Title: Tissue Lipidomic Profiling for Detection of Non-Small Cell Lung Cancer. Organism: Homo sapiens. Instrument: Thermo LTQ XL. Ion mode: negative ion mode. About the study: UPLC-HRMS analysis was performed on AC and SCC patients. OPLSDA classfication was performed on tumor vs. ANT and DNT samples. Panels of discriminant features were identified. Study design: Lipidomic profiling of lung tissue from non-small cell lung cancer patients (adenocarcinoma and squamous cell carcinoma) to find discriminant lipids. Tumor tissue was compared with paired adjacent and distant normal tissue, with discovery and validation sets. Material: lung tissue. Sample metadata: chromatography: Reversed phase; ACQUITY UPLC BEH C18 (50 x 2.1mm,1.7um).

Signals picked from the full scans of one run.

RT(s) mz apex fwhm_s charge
601 748.5674 3.1e4 12 -
602 833.5255 1.0e5 14 -
602 743.6049 7.4e4 16 -
602 822.5774 7.2e4 20 1
602 215.0197 5.4e4 14 -
602 741.5259 4.0e4 21 -
602 107.0234 3.6e4 22 -
602 157.0855 3.5e4 208 -
603 774.5645 5.6e5 14 -
603 705.5471 1.7e5 23 1
603 235.9251 6.3e4 28 -
603 109.9979 6.0e4 8 -
603 763.5705 5.7e4 17 -
603 197.0091 5.4e4 34 -
603 208.1530 5.0e4 22 -
603 757.5568 4.9e4 35 -
603 924.6488 4.7e4 44 -
603 112.9976 3.2e4 13 -
603 116.9269 3.1e4 13 -
604 795.6374 1.7e5 28 1
604 772.5855 1.3e5 13 -
604 139.0054 9.9e4 12 -
604 853.5783 5.2e4 15 -
604 1181.2799 3.6e4 17 -
604 112.0024 3.0e4 9 -
604 146.0443 2.9e4 8 -
605 135.0435 3.1e4 9 -
606 662.5720 5.0e5 36 1
606 704.5438 3.6e5 33 -
606 626.5269 2.3e5 31 -
606 652.5429 1.3e5 26 -
606 856.6071 1.3e5 26 -
606 906.6067 1.2e5 19 1
606 638.5628 1.2e5 28 -
606 845.6312 6.2e4 13 -
606 782.5672 4.4e4 29 -
606 149.9752 4.1e4 89 -
606 255.2322 3.8e4 56 -
606 208.4039 2.8e4 10 -
608 828.5742 3.3e5 52 -
608 653.5465 2.1e5 38 -
608 905.6216 9.5e4 19 -
608 773.5919 5.5e4 10 -
608 746.5701 4.3e4 12 -
608 786.5633 4.2e4 14 -
608 629.5279 3.9e4 17 -
608 788.4476 3.5e4 10 -
608 179.0548 3.5e4 82 -
608 101.0227 3.5e4 61 -
609 900.5935 1.3e5 41 -
609 688.5271 7.2e4 14 1
609 1104.2685 4.0e4 10 -
609 193.0141 3.9e4 20 -
609 590.5496 3.5e4 13 -
610 769.6210 7.7e4 15 1
610 843.6296 6.3e4 28 -
610 338.1968 3.7e4 12 -
610 897.6306 3.6e4 19 -
611 654.5484 8.2e4 34 -
611 769.5028 3.2e4 16 -
611 184.0250 3.2e4 14 -
612 136.9977 1.8e5 36 -
612 788.6204 7.0e4 9 -
612 283.2635 3.7e4 102 -
612 123.0183 3.1e4 7 -
613 1014.7088 1.0e5 28 1
613 916.6040 5.1e4 14 1
613 871.5691 5.1e4 41 -
615 679.5618 2.0e5 37 1
615 882.6772 1.0e5 37 -
615 923.6470 8.2e4 47 -
615 901.5973 6.6e4 37 -
615 193.0858 3.2e4 9 -
615 839.5990 3.2e4 60 -
616 730.5640 1.9e5 35 -
616 180.9720 3.8e4 20 -
616 150.9900 3.8e4 105 -
617 206.0194 3.5e4 16 -
617 151.0385 3.3e4 24 -
617 163.0386 3.2e4 7 -
618 689.5907 5.2e5 35 1
618 678.5582 2.5e5 36 -
618 799.5463 5.2e4 24 -
618 794.5367 4.8e4 22 -
618 789.4695 4.4e4 19 -
618 673.4805 4.2e4 158 -
618 112.9976 3.4e4 30 -
618 915.5898 3.4e4 21 -
618 122.0060 3.3e4 46 -
618 823.5824 2.9e4 8 -
619 756.5758 3.8e5 34 1
619 890.5888 1.6e5 29 -
619 215.1277 3.8e4 6 -
619 1016.7137 3.5e4 17 -
619 194.0194 3.4e4 28 -
619 147.0185 3.0e4 21 -
620 155.0347 4.0e4 52 -
620 197.0091 3.6e4 16 -
621 729.5595 2.8e5 49 -
621 705.5776 2.0e5 39 -
